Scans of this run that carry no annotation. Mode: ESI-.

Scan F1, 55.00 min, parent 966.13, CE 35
[
729.71|3
806.03|100
869.00|7
885.75|12
920.01|7
934.23|4
946.22|3
948.66|19
]

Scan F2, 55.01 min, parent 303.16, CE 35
[
187.21|2
198.95|1
223.10|2
231.17|2
241.27|3
255.10|1
259.16|6
267.15|11
269.22|1
271.24|1
285.21|100
287.09|3
]

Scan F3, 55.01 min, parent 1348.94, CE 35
[
1330.63|100
]

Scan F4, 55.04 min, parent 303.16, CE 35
[
201.27|1
223.15|2
241.16|3
243.08|1
245.45|1
257.17|3
259.33|2
267.20|6
269.11|1
285.25|100
287.19|2
]

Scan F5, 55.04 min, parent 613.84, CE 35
[
285.91|31
299.11|12
371.26|13
374.77|15
399.79|19
420.30|19
448.92|15
472.12|12
474.59|16
485.10|34
517.14|23
525.08|17
544.93|16
550.17|20
551.48|10
560.12|10
567.41|23
568.05|56
570.46|13
575.51|24
576.25|13
587.38|13
589.26|82
591.81|28
595.12|100
596.00|65
599.50|27
605.08|19
]

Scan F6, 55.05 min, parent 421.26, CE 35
[
171.47|15
223.56|12
232.89|19
268.94|11
272.83|16
276.97|9
301.02|6
303.46|8
307.18|6
321.54|19
325.30|20
327.52|7
345.45|21
349.04|7
353.28|8
357.47|41
367.36|7
375.10|100
377.13|39
378.73|32
382.61|12
385.25|10
386.14|12
399.06|29
403.18|49
403.88|22
405.25|21
412.34|22
]

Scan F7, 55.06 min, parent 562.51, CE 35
[
187.93|10
274.94|8
292.80|13
331.55|12
349.91|13
386.22|9
395.45|6
439.85|16
447.95|9
460.06|6
466.17|39
467.09|14
468.49|10
469.93|16
483.05|9
499.98|13
515.84|41
516.94|49
518.01|26
521.65|9
522.31|8
526.28|65
543.71|45
544.46|100
546.78|7
553.77|50
559.60|7
562.80|7
]

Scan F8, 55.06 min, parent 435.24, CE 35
[
164.88|7
173.00|14
184.93|24
225.31|6
280.20|7
285.13|17
292.92|9
300.78|36
303.95|5
304.91|5
310.72|8
313.51|7
331.54|10
337.02|10
343.46|12
365.85|7
371.47|23
373.15|14
389.09|100
389.77|12
400.28|32
407.96|16
416.18|6
417.04|50
417.78|13
418.85|8
426.32|17
426.93|13
]

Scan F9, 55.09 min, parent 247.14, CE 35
[
203.17|1
229.17|100
]

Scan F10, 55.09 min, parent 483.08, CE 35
[
287.28|17
288.27|26
292.99|8
296.27|15
336.50|16
342.28|19
354.38|16
362.33|9
387.38|17
389.43|17
393.12|9
395.13|6
403.49|41
408.92|29
415.40|14
421.23|23
423.37|6
436.82|45
437.46|12
439.22|64
441.15|14
446.58|17
447.37|48
465.01|100
467.25|10
473.27|50
474.76|21
480.45|22
]

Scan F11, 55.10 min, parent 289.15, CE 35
[
227.15|3
245.08|5
253.15|20
255.11|2
271.18|100
272.00|2
]

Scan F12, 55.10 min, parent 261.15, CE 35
[
183.11|1
198.87|2
203.08|1
215.08|4
217.02|5
243.09|100
243.73|2
245.13|1
]

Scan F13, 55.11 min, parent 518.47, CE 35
[
162.65|7
177.90|7
290.99|8
297.15|7
305.26|12
326.36|19
357.28|5
370.55|10
376.18|11
418.90|16
423.09|71
433.17|35
446.82|59
451.21|31
465.01|32
472.16|100
472.99|35
474.34|46
477.99|19
482.10|52
483.14|45
486.93|7
490.82|10
494.83|12
500.12|58
501.02|15
502.07|8
509.74|8
]

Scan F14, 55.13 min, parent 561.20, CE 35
[
199.28|5
303.81|7
306.04|5
331.08|5
344.19|7
357.23|5
388.90|17
408.57|18
411.30|8
420.08|4
445.27|8
448.17|15
456.09|11
460.90|5
464.83|7
465.45|11
473.25|25
477.40|7
486.55|8
492.66|6
498.09|23
501.44|19
514.97|96
517.89|12
523.52|21
525.78|20
531.11|15
543.16|100
]

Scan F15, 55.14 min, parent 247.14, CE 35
[
229.21|100
231.29|3
]

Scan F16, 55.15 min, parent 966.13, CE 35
[
806.05|100
901.58|4
912.54|14
918.80|28
919.49|12
930.62|12
947.83|8
949.56|18
]

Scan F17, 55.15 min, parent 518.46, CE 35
[
187.00|2
197.02|3
286.19|3
346.18|3
356.96|2
370.69|4
372.84|8
374.24|5
379.80|5
390.43|9
398.32|9
417.18|3
422.24|6
423.37|4
446.30|5
456.79|9
463.16|3
464.24|3
472.05|31
472.89|19
474.05|3
474.96|12
482.14|44
483.00|5
490.86|8
497.04|8
499.92|100
501.15|22
]

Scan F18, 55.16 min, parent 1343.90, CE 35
[
1281.52|100
1328.13|30
]

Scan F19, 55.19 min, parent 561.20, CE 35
[
261.00|21
303.69|17
311.00|13
359.48|12
362.51|12
373.39|7
439.58|25
446.95|17
458.87|41
465.54|13
470.39|9
486.67|46
487.82|18
492.53|37
507.10|15
515.22|86
515.97|19
517.15|13
522.35|40
523.09|11
525.12|59
527.15|14
538.91|8
542.74|100
543.42|95
544.33|71
545.75|15
551.71|54
]

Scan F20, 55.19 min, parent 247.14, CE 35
[
211.30|1
229.14|100
231.17|2
]

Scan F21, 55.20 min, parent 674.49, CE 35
[
275.39|12
490.77|10
505.72|19
531.06|10
547.95|22
569.97|8
574.51|16
579.91|39
585.50|19
604.83|4
605.63|10
606.77|4
610.84|26
620.29|17
628.03|71
629.65|4
630.54|6
631.55|10
645.20|26
646.76|6
654.71|8
656.52|39
657.13|36
665.12|100
674.71|17
]

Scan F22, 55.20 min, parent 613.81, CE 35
[
283.89|10
298.08|10
311.91|7
339.23|13
361.20|39
375.84|7
411.64|11
427.09|8
458.36|5
499.01|9
517.10|8
520.87|5
524.40|42
528.07|5
542.23|13
543.92|8
544.99|12
549.79|13
552.61|8
567.04|100
567.70|20
591.38|11
593.09|16
594.91|44
595.72|58
596.34|21
604.82|35
613.81|9
]

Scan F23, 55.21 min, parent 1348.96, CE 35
[
1304.15|100
]

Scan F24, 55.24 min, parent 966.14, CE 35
[
521.19|8
806.11|100
913.13|3
917.58|6
919.98|4
920.89|8
944.37|4
947.97|79
957.10|10
]

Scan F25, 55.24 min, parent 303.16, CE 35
[
92.86|1
241.34|2
257.06|4
259.01|4
267.09|8
269.13|5
285.26|100
287.10|3
]

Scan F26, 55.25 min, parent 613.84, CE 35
[
319.22|7
326.08|26
369.12|11
381.11|8
427.04|11
440.35|24
490.32|7
508.30|25
517.31|10
519.98|11
524.75|27
525.44|32
528.15|4
538.19|28
542.76|16
545.92|6
551.82|12
560.27|22
567.17|52
567.89|23
569.11|5
577.33|13
578.99|15
595.33|58
596.12|42
596.81|8
599.49|100
604.55|41
]

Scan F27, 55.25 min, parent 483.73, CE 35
[
199.27|26
209.75|21
310.88|33
353.61|20
356.27|18
379.32|15
381.81|13
384.25|18
388.29|13
392.06|20
399.21|14
401.23|25
413.38|14
416.13|13
422.05|44
424.90|17
429.55|52
437.26|56
437.97|100
439.31|75
445.43|20
447.38|13
448.09|74
456.98|35
463.28|16
465.13|52
465.95|43
474.04|85
]

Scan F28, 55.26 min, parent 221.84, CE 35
[
85.89|6
107.02|3
108.28|6
112.24|4
113.15|4
123.32|5
135.09|8
164.10|5
166.11|7
177.04|4
178.15|18
179.11|13
185.87|5
194.09|17
203.80|100
205.01|29
207.21|5
221.87|12
]

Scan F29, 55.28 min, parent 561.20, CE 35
[
181.02|17
184.06|6
189.32|8
320.28|9
342.74|11
408.20|7
415.45|20
427.21|12
430.60|37
465.23|41
466.35|9
486.70|14
488.13|24
489.19|8
498.43|22
501.48|9
515.20|60
517.63|27
521.23|15
525.13|29
529.26|19
536.75|12
543.17|100
543.96|31
547.16|24
550.75|9
552.46|40
561.04|67
]

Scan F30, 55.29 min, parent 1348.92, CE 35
[
1242.10|19
1297.09|100
]

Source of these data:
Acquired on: LTQ-FT (Thermo Fisher Scientific)
Sample: blank injection
Study: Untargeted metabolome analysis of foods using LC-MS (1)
